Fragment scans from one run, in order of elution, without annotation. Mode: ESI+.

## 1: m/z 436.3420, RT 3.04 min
149.0254 (100), 89.0612 (23), 167.0361 (20), 133.0870 (12), 89.0562 (4), 150.0279 (4)

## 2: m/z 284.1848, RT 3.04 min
123.1187 (100), 81.0707 (46), 165.0909 (32), 129.0562 (25), 253.0898 (12), 261.0450 (12), 239.1511 (11), 123.0819 (11), 133.0877 (10), 84.0821 (9), 113.0614 (8), 143.0958 (8), 109.0663 (8), 84.9609 (7), 89.0610 (7), 147.0676 (7), 101.0607 (7), 139.0758 (7), 152.1084 (7), 95.0871 (6), 97.0662 (6), 171.1437 (6), 120.1065 (6)

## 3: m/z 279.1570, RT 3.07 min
221.1151 (100), 149.0236 (99), 87.0455 (28), 198.1149 (25), 133.0660 (12), 274.9239 (10), 222.1209 (9), 200.9207 (9), 256.9127 (8), 151.1133 (8), 125.0620 (8), 81.0708 (8), 119.0866 (7), 90.9780 (7), 218.9328 (7), 257.9154 (7), 208.2130 (6)

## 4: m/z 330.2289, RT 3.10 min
149.0598 (100), 142.1229 (38), 330.2330 (28), 115.0405 (26), 157.0877 (18), 207.1269 (17), 124.0883 (16), 113.0610 (15), 165.1152 (10), 216.1255 (8), 209.1200 (7), 105.0346 (7), 107.0870 (5), 143.1272 (5), 109.1026 (5), 99.0449 (5), 267.1642 (5), 263.2192 (5), 155.9146 (4), 123.1186 (4), 251.7462 (4), 104.8859 (4)

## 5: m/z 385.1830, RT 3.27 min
215.0527 (100), 339.1474 (63), 183.0265 (52), 307.1211 (39), 123.0433 (38), 255.1208 (28), 117.0913 (27), 125.0978 (23), 89.0610 (22), 133.0877 (17), 137.0591 (17), 121.0635 (16), 102.0924 (9), 164.0822 (9), 385.1868 (8), 123.1179 (7), 232.9313 (7), 183.0654 (6), 181.0851 (6), 175.1353 (5), 107.0864 (5), 202.1091 (5), 250.9410 (4)

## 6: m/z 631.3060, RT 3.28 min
260.1131 (100), 631.3065 (59), 202.1073 (58), 373.1959 (55), 123.1171 (49), 125.0978 (44), 326.2010 (21), 203.0577 (21), 261.1191 (15), 81.0711 (11), 374.2052 (9), 102.0927 (7), 107.0866 (6), 220.0836 (6), 414.4068 (6), 84.0822 (6), 145.0507 (6), 364.3413 (6), 352.4058 (6), 228.1263 (5), 558.1451 (5), 332.9178 (5), 280.0929 (5), 454.3625 (5), 302.3299 (5), 198.9425 (4), 137.0303 (4)

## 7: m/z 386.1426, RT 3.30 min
215.0524 (100), 386.1429 (58), 339.1474 (37), 183.0290 (35), 307.1209 (33), 125.0974 (22), 215.0338 (13), 107.0866 (9), 250.9424 (9), 202.1090 (9), 123.0429 (9), 133.0879 (7), 232.9286 (6), 148.8213 (6), 343.1686 (6), 349.7864 (6), 151.1230 (6), 354.1211 (6), 95.0868 (5)

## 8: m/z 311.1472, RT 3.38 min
123.0418 (100), 181.0834 (70), 137.0575 (50), 311.1513 (40), 197.0815 (22), 121.0643 (22), 237.1134 (22), 239.1288 (18), 248.9040 (15), 266.9132 (11), 189.1157 (8), 230.1427 (7), 254.1427 (6), 182.0893 (6), 125.0969 (5), 164.0819 (5), 195.1010 (5), 165.0913 (5), 80.0240 (5), 191.1077 (4), 123.0814 (4), 135.0815 (4)

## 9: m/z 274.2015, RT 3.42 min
158.1175 (100), 274.2012 (57), 99.9873 (32), 250.9388 (26), 232.9319 (24), 84.0449 (24), 211.9874 (23), 102.0563 (17), 117.9993 (17), 84.9608 (13), 204.9351 (13), 229.9972 (8), 235.1331 (8), 212.1668 (6), 206.9813 (5), 158.9287 (5), 111.1178 (5), 99.0451 (5), 210.9545 (5), 159.1223 (4)

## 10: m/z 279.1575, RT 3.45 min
279.1613 (100), 149.0234 (65), 275.0802 (64), 257.0691 (32), 231.0947 (32), 221.1193 (25), 103.0079 (10), 84.9610 (8), 123.0432 (8), 249.1046 (8), 213.0828 (8), 133.0663 (7), 276.0840 (7), 85.0660 (6), 256.9105 (5), 123.1182 (5), 191.0889 (5), 80.9489 (5)

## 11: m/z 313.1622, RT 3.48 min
149.0597 (100), 105.0339 (13), 197.0781 (11), 137.0576 (9), 123.0432 (6), 136.1138 (6)

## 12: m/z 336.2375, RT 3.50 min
193.0866 (100), 149.0732 (87), 85.0659 (34), 123.0822 (33), 202.1090 (32), 123.1183 (30), 95.0870 (22), 87.0453 (20), 99.0820 (18), 81.0710 (17), 309.8165 (14)

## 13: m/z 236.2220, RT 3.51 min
179.1068 (100), 137.0977 (42), 213.9257 (38), 123.0822 (26), 177.1295 (13), 219.1389 (11), 121.1030 (9), 180.1110 (8), 191.1082 (8), 175.1125 (7), 109.1028 (7), 191.1456 (7), 172.9915 (7), 123.0434 (6), 90.9780 (6), 99.8815 (6), 118.8493 (6), 89.1188 (6)

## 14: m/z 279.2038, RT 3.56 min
279.2042 (100), 149.0253 (50), 123.0814 (8), 84.9609 (5), 216.1441 (5), 135.0816 (5), 191.1430 (5), 109.0661 (5), 81.0711 (4), 90.9775 (4), 133.0662 (4), 95.0505 (4), 93.9440 (3), 142.9518 (3), 83.0507 (3), 112.1227 (3)

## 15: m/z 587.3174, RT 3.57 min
216.1229 (100), 587.3170 (44), 373.1975 (44), 123.1169 (34), 202.1077 (32), 125.0978 (23), 159.0651 (23), 217.1297 (14), 81.0713 (14), 107.0869 (12), 374.2058 (10), 102.0928 (10), 326.2011 (10), 84.0817 (8), 115.0408 (5)

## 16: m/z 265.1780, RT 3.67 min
265.1773 (100), 207.1358 (63), 225.0467 (30), 243.0580 (21), 99.0452 (18), 220.9081 (12), 151.0748 (11), 123.0815 (11), 209.1186 (10), 109.0658 (9), 123.1181 (9), 121.1027 (9), 221.0846 (8), 208.1412 (7), 124.1138 (7), 102.0924 (7), 107.0869 (6), 249.1527 (6), 221.1180 (6), 124.9158 (6), 95.0867 (6), 113.0604 (6), 79.0554 (6), 133.1029 (5), 242.0965 (5), 107.8997 (5), 94.0138 (5), 135.0821 (5)

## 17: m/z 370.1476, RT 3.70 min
238.1047 (100), 191.1040 (68), 155.0315 (64), 124.0871 (42), 370.1476 (36), 323.1525 (28), 123.0431 (14), 239.1118 (13), 89.0609 (8), 192.1093 (7), 238.0817 (7), 324.1538 (6), 133.0656 (5), 123.1181 (5), 202.1105 (4)

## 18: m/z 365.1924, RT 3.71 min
198.1123 (100), 133.0666 (37), 151.1136 (34), 195.0421 (33), 115.0405 (31), 123.1183 (22), 361.1225 (16), 112.0533 (14), 113.0612 (13), 150.1053 (10), 167.1080 (10), 133.0502 (9), 229.0676 (9), 109.0659 (8), 362.1353 (8), 111.0453 (8), 97.0665 (8), 193.0854 (8), 83.0506 (7), 90.9780 (7), 141.8659 (7), 224.9411 (6), 301.2570 (6), 118.0936 (6)

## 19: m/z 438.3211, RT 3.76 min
438.3210 (100), 338.2318 (65), 298.2019 (29), 339.2418 (14), 195.1405 (9), 299.2087 (3), 123.1177 (3), 84.0820 (3)

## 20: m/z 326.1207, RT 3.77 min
155.0314 (100), 279.1201 (59), 125.0977 (45), 326.1206 (34), 107.0869 (21), 280.1268 (7), 123.0430 (7), 197.0800 (7), 137.0587 (7), 107.0482 (6), 89.0608 (6), 98.9855 (5), 281.1036 (5)

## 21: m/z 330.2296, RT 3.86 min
149.0598 (100), 207.1245 (31), 124.0884 (26), 165.1155 (20), 123.1183 (20), 178.9885 (7), 99.0454 (6), 330.2318 (6), 113.0610 (5), 81.0708 (5), 95.0872 (5), 91.9252 (4), 273.0511 (4)

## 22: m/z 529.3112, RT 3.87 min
529.3119 (100), 429.2226 (60), 260.1169 (37), 123.1171 (32), 382.2285 (21), 220.0844 (18), 389.1981 (17), 89.0607 (15), 133.0873 (8), 342.1975 (7), 261.1203 (6), 430.2301 (6), 81.0712 (5), 360.2031 (5), 102.0932 (5), 111.0154 (4)

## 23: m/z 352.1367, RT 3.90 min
183.0264 (100), 305.1354 (57), 230.1401 (41), 352.1362 (39), 123.1170 (36), 81.0712 (14), 306.1443 (11), 307.1213 (10), 124.0882 (8), 184.0317 (8), 148.0885 (4)

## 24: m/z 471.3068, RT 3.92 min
102.0918 (100), 471.3069 (47), 123.1185 (15), 138.0930 (6), 81.0712 (6), 184.1721 (6), 84.0821 (5)

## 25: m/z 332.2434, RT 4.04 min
149.0597 (100), 150.0642 (16), 202.1090 (5), 145.0516 (4), 106.0673 (4)

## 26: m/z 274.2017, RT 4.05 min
229.1221 (100), 247.1326 (94), 99.9874 (40), 117.9994 (25), 211.9845 (24), 230.1291 (18), 232.9312 (18), 229.9987 (14), 250.9405 (11), 206.9806 (7), 248.1381 (7), 188.9703 (7), 228.1997 (6), 123.1181 (5), 204.9353 (5), 210.9559 (5), 176.9401 (4), 83.0864 (4)

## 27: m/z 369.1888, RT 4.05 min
124.0871 (100), 323.1525 (31), 201.0399 (27), 123.1186 (25), 177.0901 (21), 183.0651 (12), 89.0609 (9), 81.0715 (8), 135.0795 (7), 202.1100 (7), 263.1584 (7), 139.8327 (6)

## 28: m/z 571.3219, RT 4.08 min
202.1074 (100), 145.0495 (18), 123.1184 (16), 203.1137 (12), 81.0708 (5)

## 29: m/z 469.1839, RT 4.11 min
469.1836 (100), 100.0761 (59), 133.0665 (15), 182.1565 (11), 319.1190 (8), 451.1789 (5), 123.1181 (5), 452.1837 (5), 133.0571 (4), 320.1222 (4), 433.6923 (3)

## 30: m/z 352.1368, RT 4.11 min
230.1405 (100), 155.0319 (71), 305.1360 (41), 123.1172 (38), 183.0291 (24), 107.0869 (21), 148.0881 (11), 173.0954 (11), 124.0887 (10), 95.0503 (9), 220.0969 (8), 81.0710 (7), 296.1514 (6), 115.0402 (6), 95.0868 (6), 235.0967 (5), 95.0308 (5), 141.8866 (5), 121.1018 (5), 109.0659 (5)

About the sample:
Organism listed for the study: Bike
MS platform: Q Exactive
Preparation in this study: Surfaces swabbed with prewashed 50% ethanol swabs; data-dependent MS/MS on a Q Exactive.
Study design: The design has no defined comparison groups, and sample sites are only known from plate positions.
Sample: setting: bike and helmet surfaces; material: swab of bike, helmet or lock surface; extract: 50% ethanol swab
Project: Wide MS Course Human Habitat Group 1
